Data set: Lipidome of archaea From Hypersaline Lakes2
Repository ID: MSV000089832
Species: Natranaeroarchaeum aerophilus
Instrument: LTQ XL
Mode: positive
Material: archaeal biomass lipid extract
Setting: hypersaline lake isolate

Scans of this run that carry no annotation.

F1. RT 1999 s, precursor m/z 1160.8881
(249.010 11)
(290.917 7)
(304.815 10)
(340.872 9)
(406.349 8)
(614.949 17)
(642.781 6)
(695.456 7)
(744.406 8)
(819.418 19)
(821.595 9)
(861.451 7)
(913.495 10)
(929.021 6)
(947.331 7)
(949.422 8)
(974.529 23)
(975.470 38)
(1061.485 9)
(1088.167 7)
(1101.307 6)
(1123.754 8)
(1125.209 32)
(1129.327 14)
(1141.560 14)
(1142.315 19)
(1143.282 100)
(1158.259 7)

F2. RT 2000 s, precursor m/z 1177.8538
(249.945 4)
(304.980 6)
(322.929 9)
(340.937 100)
(562.262 17)
(563.142 6)
(614.100 17)
(614.985 71)
(617.244 9)
(630.313 5)
(635.108 9)
(656.527 4)
(659.040 7)
(820.343 9)
(884.752 15)
(903.075 6)
(904.146 6)
(907.269 8)
(949.219 6)
(989.489 6)
(1082.138 7)
(1118.686 7)
(1124.207 4)
(1146.585 8)
(1154.891 7)
(1159.304 9)
(1160.540 10)
(1175.508 12)

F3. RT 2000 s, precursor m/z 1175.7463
(251.260 60)
(361.006 19)
(379.896 17)
(406.191 21)
(529.041 32)
(562.203 19)
(655.596 18)
(711.790 21)
(715.301 50)
(766.233 20)
(775.432 23)
(779.339 16)
(800.124 19)
(828.782 15)
(902.299 54)
(903.345 84)
(909.132 39)
(990.471 22)
(1084.187 25)
(1113.433 52)
(1121.970 15)
(1140.143 29)
(1142.600 23)
(1155.650 34)
(1156.333 91)
(1157.172 73)
(1158.187 29)
(1173.490 100)

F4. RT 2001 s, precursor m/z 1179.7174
(248.948 3)
(304.969 9)
(308.947 3)
(322.933 10)
(340.943 100)
(341.947 8)
(342.896 2)
(363.009 12)
(565.341 2)
(599.133 2)
(614.075 6)
(614.682 38)
(615.725 15)
(616.451 7)
(617.173 32)
(635.337 2)
(636.586 3)
(637.243 6)
(886.380 7)
(887.127 4)
(904.375 2)
(907.375 5)
(967.090 2)
(969.453 2)
(1143.386 2)
(1149.736 2)
(1160.843 6)
(1161.533 2)

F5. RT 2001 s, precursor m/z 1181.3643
(270.885 5)
(330.893 1)
(340.978 5)
(344.916 1)
(362.819 74)
(363.922 2)
(451.097 2)
(614.570 2)
(615.678 2)
(617.004 2)
(617.983 2)
(618.985 1)
(637.066 100)
(638.155 12)
(907.150 28)
(908.065 6)
(933.506 2)
(1149.189 2)

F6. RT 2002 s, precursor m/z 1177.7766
(304.992 15)
(322.990 3)
(340.986 100)
(341.927 8)
(427.019 3)
(549.540 5)
(562.345 17)
(563.678 4)
(565.413 7)
(614.442 32)
(615.869 7)
(632.373 3)
(635.107 7)
(735.201 5)
(844.934 6)
(898.451 4)
(902.313 7)
(905.225 5)
(1103.618 4)
(1117.230 8)
(1131.814 5)
(1132.830 3)
(1140.956 3)
(1150.761 4)
(1158.325 11)
(1159.351 5)
(1160.156 6)
(1161.214 6)

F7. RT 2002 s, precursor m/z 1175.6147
(330.871 100)
(341.108 61)
(562.522 27)
(596.142 29)
(629.809 22)
(860.501 62)
(871.646 30)
(891.454 26)
(892.305 30)
(909.152 19)
(917.663 71)
(930.379 48)
(935.278 30)
(949.406 52)
(997.072 32)
(1001.503 20)
(1003.638 19)
(1021.668 21)
(1061.444 34)
(1073.429 25)
(1107.464 37)
(1109.937 58)
(1120.379 20)
(1129.692 35)
(1130.929 26)
(1142.279 25)
(1157.743 22)
(1173.286 83)

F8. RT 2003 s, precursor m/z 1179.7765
(248.876 5)
(290.878 3)
(304.964 7)
(308.957 2)
(322.909 10)
(340.948 100)
(341.894 6)
(342.927 3)
(362.880 6)
(598.986 2)
(613.965 7)
(614.642 44)
(615.696 8)
(617.031 37)
(634.929 2)
(636.351 1)
(637.181 6)
(821.422 2)
(885.763 4)
(887.022 7)
(904.192 2)
(907.191 4)
(995.400 1)
(1143.236 3)
(1159.416 1)
(1160.556 5)
(1161.333 8)

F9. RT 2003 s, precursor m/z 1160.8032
(248.927 43)
(305.004 13)
(308.913 30)
(340.942 63)
(407.325 18)
(523.247 17)
(614.666 21)
(616.993 13)
(641.018 30)
(712.885 12)
(777.504 25)
(778.350 13)
(819.592 17)
(821.334 17)
(837.581 28)
(887.692 17)
(899.074 23)
(913.250 66)
(958.777 18)
(975.301 86)
(981.418 16)
(1078.379 17)
(1092.588 18)
(1129.526 50)
(1141.504 41)
(1142.418 39)
(1143.420 100)
(1158.625 83)

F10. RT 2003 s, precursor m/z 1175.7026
(304.847 13)
(321.081 10)
(485.949 11)
(558.480 12)
(562.289 21)
(581.084 12)
(591.043 17)
(600.319 12)
(625.015 11)
(675.089 10)
(863.915 14)
(869.845 13)
(877.180 64)
(899.178 13)
(902.232 45)
(909.948 9)
(1048.777 19)
(1105.286 24)
(1111.150 41)
(1113.482 11)
(1118.025 14)
(1123.037 26)
(1125.337 22)
(1144.046 16)
(1146.426 11)
(1156.392 15)
(1158.539 11)
(1173.374 100)

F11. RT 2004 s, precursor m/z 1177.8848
(248.868 6)
(290.923 2)
(304.923 10)
(308.861 4)
(322.949 13)
(340.869 100)
(341.963 8)
(362.956 4)
(545.199 2)
(562.330 6)
(564.239 2)
(612.125 2)
(614.654 72)
(615.634 13)
(635.190 7)
(820.309 2)
(884.818 7)
(885.709 5)
(894.774 3)
(902.440 4)
(993.347 3)
(1020.591 3)
(1046.742 2)
(1118.632 2)
(1147.354 2)
(1157.914 3)
(1158.539 3)
(1175.086 3)

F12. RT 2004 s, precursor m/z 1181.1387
(270.848 4)
(330.880 1)
(340.886 3)
(344.938 1)
(362.913 73)
(363.936 2)
(451.157 2)
(614.575 1)
(617.085 1)
(635.074 1)
(637.072 100)
(638.000 10)
(907.075 31)
(908.147 5)
(933.506 2)
(1149.222 1)

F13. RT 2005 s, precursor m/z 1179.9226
(248.968 5)
(271.025 2)
(290.909 2)
(304.932 10)
(308.995 5)
(322.931 9)
(340.889 100)
(341.866 11)
(342.974 3)
(362.861 13)
(562.342 2)
(599.133 2)
(613.749 5)
(614.665 44)
(615.868 24)
(616.968 32)
(617.937 1)
(635.120 3)
(637.057 19)
(885.704 2)
(886.838 7)
(907.198 8)
(966.974 1)
(1143.129 1)
(1159.748 3)
(1160.499 3)
(1161.320 4)
(1177.583 2)

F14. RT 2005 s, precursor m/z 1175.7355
(463.240 26)
(560.631 19)
(562.275 26)
(612.887 14)
(634.461 16)
(654.518 13)
(665.373 46)
(791.525 15)
(869.695 24)
(886.775 23)
(896.638 30)
(900.443 14)
(902.149 36)
(926.537 16)
(943.461 26)
(962.184 13)
(1094.638 14)
(1100.621 42)
(1114.294 27)
(1116.233 25)
(1121.983 50)
(1137.806 19)
(1140.455 20)
(1155.488 33)
(1156.574 89)
(1158.548 20)
(1173.192 100)
(1173.834 66)

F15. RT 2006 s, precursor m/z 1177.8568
(249.073 5)
(290.892 3)
(305.061 5)
(322.987 6)
(340.920 100)
(341.932 9)
(362.922 7)
(562.163 9)
(564.242 3)
(565.454 3)
(614.628 54)
(615.635 14)
(634.944 10)
(763.389 2)
(884.027 2)
(884.933 2)
(900.283 3)
(904.236 3)
(907.112 2)
(928.543 2)
(992.340 3)
(1010.384 4)
(1123.467 4)
(1157.923 5)
(1159.318 4)
(1160.860 2)
(1167.960 2)
(1175.493 2)

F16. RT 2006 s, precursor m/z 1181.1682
(270.945 4)
(340.832 3)
(344.819 2)
(362.864 74)
(363.934 2)
(451.101 1)
(619.203 1)
(635.025 1)
(637.062 100)
(637.971 13)
(907.141 28)
(908.066 7)
(933.482 1)
(1149.201 1)

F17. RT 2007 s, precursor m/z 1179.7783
(248.929 5)
(290.881 3)
(304.982 6)
(305.897 1)
(308.923 1)
(322.756 6)
(323.833 2)
(340.819 100)
(341.935 12)
(342.944 4)
(362.966 4)
(562.654 2)
(614.061 11)
(614.813 40)
(615.679 13)
(616.944 29)
(634.920 5)
(637.076 6)
(886.231 3)
(886.996 4)
(902.274 2)
(904.172 1)
(907.006 4)
(1159.358 2)
(1160.674 4)
(1161.437 5)

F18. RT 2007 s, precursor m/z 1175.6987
(341.236 10)
(407.409 7)
(426.991 6)
(529.426 20)
(562.214 9)
(565.307 9)
(632.358 12)
(660.342 5)
(689.981 7)
(696.967 6)
(701.095 10)
(757.388 10)
(820.515 6)
(874.550 6)
(893.544 15)
(912.055 12)
(931.492 10)
(1006.724 10)
(1029.911 6)
(1112.222 5)
(1127.909 8)
(1138.687 10)
(1140.581 7)
(1142.548 15)
(1155.554 11)
(1157.433 9)
(1158.191 20)
(1173.266 100)

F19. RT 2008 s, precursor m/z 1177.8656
(248.865 7)
(290.939 2)
(304.889 12)
(308.965 1)
(322.952 12)
(323.795 2)
(340.913 100)
(341.829 7)
(361.072 1)
(362.781 2)
(545.485 2)
(562.313 5)
(563.236 2)
(612.866 2)
(614.004 6)
(614.620 49)
(615.796 18)
(635.225 4)
(795.481 2)
(884.428 2)
(885.342 4)
(902.289 2)
(903.575 1)
(1041.901 3)
(1130.106 2)
(1141.075 2)
(1159.566 3)
(1161.240 1)

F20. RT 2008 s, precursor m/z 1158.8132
(304.879 19)
(360.870 25)
(391.255 30)
(406.160 60)
(407.371 37)
(409.423 53)
(439.138 20)
(521.515 39)
(537.519 27)
(542.438 27)
(819.396 27)
(857.569 22)
(908.528 26)
(940.058 20)
(945.307 44)
(946.120 28)
(969.631 25)
(973.578 47)
(988.212 23)
(1047.362 24)
(1051.400 25)
(1054.366 20)
(1098.564 50)
(1122.296 39)
(1139.394 100)
(1140.756 69)
(1142.046 36)
(1156.399 59)

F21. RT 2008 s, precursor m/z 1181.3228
(270.953 4)
(340.905 2)
(344.915 2)
(362.826 74)
(363.982 4)
(451.106 1)
(635.015 1)
(637.105 100)
(638.182 16)
(907.161 27)
(908.099 9)

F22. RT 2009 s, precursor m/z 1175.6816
(397.392 11)
(524.906 26)
(562.135 55)
(636.272 8)
(738.406 11)
(836.998 13)
(842.224 16)
(885.574 15)
(890.493 33)
(900.376 9)
(901.275 35)
(903.189 42)
(906.319 36)
(957.680 22)
(978.772 16)
(984.626 9)
(986.103 25)
(1059.028 20)
(1079.429 24)
(1083.691 15)
(1132.693 26)
(1137.630 18)
(1141.266 19)
(1147.369 32)
(1156.502 12)
(1157.113 9)
(1158.447 29)
(1173.265 100)

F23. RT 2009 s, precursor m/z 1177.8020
(248.957 5)
(290.908 5)
(304.883 9)
(308.832 2)
(322.887 14)
(340.808 100)
(341.901 6)
(363.058 1)
(515.479 1)
(562.156 4)
(563.372 3)
(612.532 1)
(613.660 2)
(614.767 55)
(615.795 9)
(635.042 3)
(795.388 1)
(819.261 1)
(883.775 3)
(884.722 2)
(885.753 1)
(946.986 1)
(1118.057 1)
(1142.262 1)
(1150.627 1)
(1158.483 5)
(1159.570 3)

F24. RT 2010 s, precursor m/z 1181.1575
(270.940 5)
(330.974 1)
(340.967 4)
(344.985 1)
(362.895 75)
(363.838 3)
(451.125 1)
(618.999 1)
(635.181 1)
(637.029 100)
(638.141 16)
(907.130 26)
(908.123 9)
(1149.228 1)

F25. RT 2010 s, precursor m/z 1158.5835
(248.785 24)
(445.002 32)
(536.485 25)
(630.411 23)
(681.183 60)
(695.375 48)
(769.009 29)
(773.466 34)
(775.185 26)
(776.283 39)
(819.435 61)
(827.417 23)
(896.502 67)
(909.324 23)
(911.502 21)
(916.000 39)
(935.455 22)
(939.143 30)
(980.109 100)
(1011.451 26)
(1059.461 28)
(1095.330 45)
(1104.942 68)
(1121.977 58)
(1123.125 37)
(1139.197 54)
(1141.094 81)
(1141.975 57)

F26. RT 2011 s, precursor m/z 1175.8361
(369.323 8)
(545.595 12)
(562.416 32)
(597.388 7)
(599.043 8)
(600.265 7)
(615.982 9)
(707.137 14)
(761.277 29)
(873.782 11)
(908.332 8)
(916.032 16)
(935.338 18)
(948.386 10)
(963.031 8)
(1059.590 18)
(1064.409 16)
(1113.590 19)
(1117.987 14)
(1120.136 18)
(1120.746 24)
(1131.301 15)
(1138.347 8)
(1140.071 13)
(1156.341 18)
(1157.278 10)
(1166.169 32)
(1173.432 100)

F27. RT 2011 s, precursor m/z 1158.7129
(305.060 32)
(406.185 55)
(407.413 25)
(493.115 19)
(621.399 15)
(681.291 30)
(685.586 16)
(724.193 17)
(825.526 22)
(846.492 13)
(873.409 22)
(911.370 15)
(929.325 13)
(936.902 15)
(945.548 19)
(963.659 13)
(973.351 31)
(1096.490 41)
(1099.140 32)
(1103.001 15)
(1114.088 25)
(1121.836 18)
(1127.489 14)
(1138.640 69)
(1139.389 21)
(1140.087 24)
(1141.294 13)
(1156.237 100)

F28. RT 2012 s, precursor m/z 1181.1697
(270.931 4)
(340.883 2)
(344.851 1)
(362.871 79)
(363.943 4)
(451.130 2)
(635.066 1)
(637.044 100)
(638.060 15)
(907.113 29)
(908.110 9)
(933.549 1)

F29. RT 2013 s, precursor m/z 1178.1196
(249.000 3)
(290.954 2)
(304.908 8)
(309.067 2)
(322.998 9)
(323.928 1)
(340.898 100)
(341.944 8)
(362.790 2)
(562.133 2)
(563.252 1)
(613.203 2)
(614.018 5)
(614.719 47)
(615.857 20)
(635.134 2)
(884.027 1)
(884.835 5)
(885.579 2)
(903.284 1)
(1159.288 3)
(1175.566 1)

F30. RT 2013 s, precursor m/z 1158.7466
(322.970 9)
(340.908 12)
(367.914 25)
(406.281 31)
(407.276 11)
(435.012 18)
(566.562 25)
(617.300 16)
(625.946 16)
(641.194 7)
(772.487 13)
(819.398 8)
(910.220 7)
(911.290 24)
(912.783 15)
(915.476 12)
(973.583 26)
(997.992 9)
(1041.344 8)
(1094.363 15)
(1096.743 18)
(1098.175 9)
(1121.286 8)
(1122.157 8)
(1138.808 34)
(1141.463 13)
(1142.962 14)
(1156.272 100)

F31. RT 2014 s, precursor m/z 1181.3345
(270.937 5)
(330.915 1)
(341.008 2)
(344.840 2)
(362.902 72)
(363.846 3)
(451.019 1)
(634.975 1)
(637.015 100)
(638.098 17)
(907.212 30)
(908.257 7)
(933.478 1)
(1149.326 1)

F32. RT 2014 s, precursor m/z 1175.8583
(321.799 14)
(544.237 23)
(546.340 18)
(548.960 15)
(551.802 9)
(558.375 19)
(562.332 100)
(566.485 18)
(652.361 20)
(711.271 15)
(727.318 11)
(875.595 16)
(885.354 9)
(928.735 23)
(981.538 11)
(1018.079 17)
(1068.408 15)
(1079.636 10)
(1096.298 23)
(1108.188 11)
(1116.238 10)
(1119.928 14)
(1140.498 11)
(1144.482 28)
(1157.301 38)
(1158.640 20)
(1159.851 19)
(1173.531 15)

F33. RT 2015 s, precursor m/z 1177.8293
(248.976 4)
(290.929 2)
(305.003 9)
(308.881 2)
(322.863 11)
(340.903 100)
(341.882 7)
(562.277 2)
(614.100 14)
(614.787 37)
(615.763 17)
(635.026 1)
(819.459 1)
(884.471 2)
(885.157 2)
(903.253 1)

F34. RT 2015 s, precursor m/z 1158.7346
(309.296 53)
(340.829 60)
(406.278 69)
(423.910 50)
(463.108 21)
(609.250 23)
(785.768 19)
(819.571 26)
(820.419 30)
(825.566 38)
(872.442 25)
(909.115 20)
(911.612 34)
(930.452 27)
(945.294 26)
(956.949 27)
(965.785 24)
(973.795 26)
(1005.318 28)
(1006.306 18)
(1012.560 25)
(1043.874 24)
(1097.549 49)
(1112.131 25)
(1121.552 23)
(1136.134 100)
(1141.327 23)
(1156.631 70)

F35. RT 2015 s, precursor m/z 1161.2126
(248.995 29)
(304.879 44)
(308.899 12)
(323.087 54)
(340.947 100)
(617.128 10)
(777.302 11)
(795.540 14)
(819.426 83)
(820.447 51)
(821.591 21)
(822.611 18)
(855.022 9)
(887.307 10)
(911.444 19)
(913.634 10)
(914.704 16)
(973.359 18)
(974.373 14)
(975.409 43)
(1124.351 13)
(1127.298 17)
(1129.288 17)
(1141.138 50)
(1142.692 41)
(1143.540 13)
(1144.438 17)
(1159.103 20)

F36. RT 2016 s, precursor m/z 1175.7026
(395.178 13)
(422.861 10)
(558.377 9)
(562.201 86)
(563.055 15)
(604.991 14)
(613.081 13)
(655.637 5)
(776.501 27)
(844.303 34)
(845.315 17)
(902.362 84)
(911.100 12)
(942.305 5)
(957.532 27)
(1041.828 35)
(1051.528 17)
(1117.385 7)
(1122.159 10)
(1155.673 41)
(1157.723 9)
(1158.721 25)
(1160.197 37)
(1173.453 100)
(1174.139 33)

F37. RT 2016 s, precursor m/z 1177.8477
(249.009 6)
(290.895 3)
(291.917 1)
(304.909 11)
(306.048 1)
(308.871 2)
(322.925 12)
(340.881 100)
(341.973 8)
(362.993 1)
(562.278 3)
(612.606 2)
(614.093 14)
(614.823 44)
(615.752 15)
(635.031 2)
(883.479 2)
(884.690 5)
(885.712 2)
(902.018 2)
(1158.595 3)
(1159.436 1)
(1160.426 1)

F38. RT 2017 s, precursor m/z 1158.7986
(300.952 23)
(406.218 19)
(485.176 14)
(495.555 16)
(519.072 21)
(530.358 18)
(577.172 32)
(599.470 26)
(680.903 29)
(819.688 15)
(885.490 17)
(913.586 41)
(915.115 25)
(945.531 25)
(973.551 60)
(974.517 26)
(1047.563 21)
(1084.985 15)
(1085.993 20)
(1090.020 17)
(1096.732 21)
(1108.604 15)
(1112.252 14)
(1122.562 26)
(1138.860 60)
(1141.459 18)
(1142.303 21)
(1156.121 100)

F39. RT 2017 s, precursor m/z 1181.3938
(270.825 4)
(330.941 1)
(340.907 2)
(344.869 2)
(362.910 76)
(363.957 3)
(451.073 1)
(619.009 1)
(635.074 3)
(637.006 100)
(638.024 18)
(907.137 26)
(908.138 10)
(933.536 2)

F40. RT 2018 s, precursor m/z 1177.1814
(248.770 5)
(290.886 3)
(304.934 12)
(308.917 2)
(322.931 15)
(340.852 100)
(341.967 5)
(384.006 2)
(562.135 10)
(563.310 4)
(613.022 1)
(614.089 15)
(614.787 54)
(615.844 3)
(764.087 1)
(884.670 6)
(885.624 1)
(902.285 2)
(903.126 3)
(904.230 2)
(1111.888 2)
(1121.632 1)
(1128.263 1)
(1145.471 2)
(1158.687 1)
(1159.287 6)
(1174.383 2)
(1175.465 2)

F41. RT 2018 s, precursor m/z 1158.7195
(249.075 19)
(310.141 30)
(363.263 32)
(495.203 24)
(773.048 50)
(774.520 56)
(787.783 20)
(802.377 30)
(819.393 53)
(859.423 39)
(875.764 23)
(974.617 20)
(976.679 33)
(1001.441 36)
(1015.406 30)
(1026.411 20)
(1029.140 42)
(1039.376 27)
(1061.808 69)
(1071.386 33)
(1100.493 22)
(1101.569 45)
(1124.122 20)
(1138.627 33)
(1139.456 25)
(1140.681 100)
(1141.397 30)
(1156.492 53)

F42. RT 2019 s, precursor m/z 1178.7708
(248.886 4)
(290.860 3)
(304.913 7)
(308.973 3)
(322.977 10)
(323.993 1)
(340.900 100)
(341.940 11)
(362.918 5)
(562.251 1)
(614.051 8)
(614.706 42)
(615.708 22)
(635.013 8)
(820.454 1)
(883.929 1)
(884.807 3)
(885.827 4)
(907.207 4)
(1159.340 2)
(1160.334 2)

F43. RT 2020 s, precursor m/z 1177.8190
(248.943 5)
(290.860 3)
(304.940 6)
(308.833 3)
(322.892 9)
(340.860 100)
(341.882 8)
(363.052 1)
(562.182 2)
(612.944 1)
(614.578 52)
(615.788 12)
(634.971 2)
(884.853 5)
(885.726 2)
(1158.797 1)
(1159.639 1)

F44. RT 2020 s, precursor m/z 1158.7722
(304.983 14)
(340.766 43)
(349.033 22)
(435.393 11)
(541.493 16)
(568.897 9)
(631.311 10)
(817.581 14)
(819.343 30)
(857.332 34)
(880.272 11)
(887.591 13)
(908.654 27)
(928.945 10)
(938.857 10)
(965.486 21)
(973.216 35)
(974.858 20)
(1029.763 11)
(1065.287 11)
(1096.246 23)
(1122.249 14)
(1127.108 13)
(1139.485 24)
(1140.787 13)
(1141.522 23)
(1142.407 22)
(1157.009 100)

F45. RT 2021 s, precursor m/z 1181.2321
(271.011 5)
(330.987 1)
(340.989 1)
(344.940 2)
(362.842 75)
(363.900 4)
(451.141 2)
(635.020 3)
(636.101 1)
(637.056 100)
(638.087 18)
(907.185 27)
(908.121 10)
(933.542 1)
(1149.188 1)

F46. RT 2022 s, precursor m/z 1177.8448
(248.914 4)
(290.916 4)
(304.940 8)
(308.867 3)
(322.958 11)
(340.900 100)
(341.841 6)
(562.028 1)
(613.887 5)
(614.678 51)
(615.807 12)
(635.081 2)
(884.098 3)
(884.763 4)
(885.763 2)
(1157.953 1)
(1159.879 1)
(1175.312 1)

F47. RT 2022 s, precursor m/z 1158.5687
(340.767 18)
(360.252 23)
(529.573 13)
(612.651 27)
(622.547 25)
(646.812 27)
(663.497 15)
(712.307 15)
(726.553 37)
(736.932 20)
(771.013 12)
(814.417 19)
(823.075 52)
(826.304 29)
(910.613 15)
(911.786 14)
(944.617 15)
(973.501 23)
(1017.506 14)
(1072.836 25)
(1106.831 22)
(1113.651 31)
(1121.114 15)
(1121.899 21)
(1138.110 63)
(1139.703 81)
(1141.243 31)
(1156.425 100)

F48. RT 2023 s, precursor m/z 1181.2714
(270.891 4)
(330.968 1)
(340.839 1)
(344.873 2)
(362.865 80)
(363.918 4)
(451.153 1)
(635.059 5)
(636.996 100)
(638.152 17)
(907.135 27)
(908.145 10)
(933.460 2)
(1149.159 1)

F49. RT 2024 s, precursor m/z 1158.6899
(340.869 100)
(405.939 47)
(428.306 16)
(462.804 19)
(495.184 15)
(671.893 55)
(709.168 20)
(777.584 41)
(778.680 22)
(820.499 27)
(879.313 20)
(885.504 49)
(929.769 40)
(944.102 22)
(991.443 39)
(1015.450 45)
(1020.290 59)
(1042.648 29)
(1070.522 18)
(1096.146 35)
(1114.668 22)
(1121.373 19)
(1124.590 15)
(1138.781 60)
(1140.280 31)
(1141.256 55)
(1143.492 16)
(1156.489 71)

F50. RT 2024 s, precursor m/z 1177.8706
(248.962 4)
(290.873 3)
(304.953 10)
(308.868 2)
(322.822 11)
(340.834 100)
(341.967 8)
(562.197 1)
(612.565 1)
(614.220 15)
(614.855 39)
(615.849 14)
(634.976 2)
(884.869 4)
(885.678 1)
(902.239 1)
(1158.609 1)

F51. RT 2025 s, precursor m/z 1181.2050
(270.850 4)
(340.994 1)
(344.969 2)
(362.884 81)
(363.879 4)
(451.053 1)
(635.104 6)
(637.017 100)
(638.169 17)
(907.174 28)
(908.164 9)
(933.531 1)
(1149.274 1)
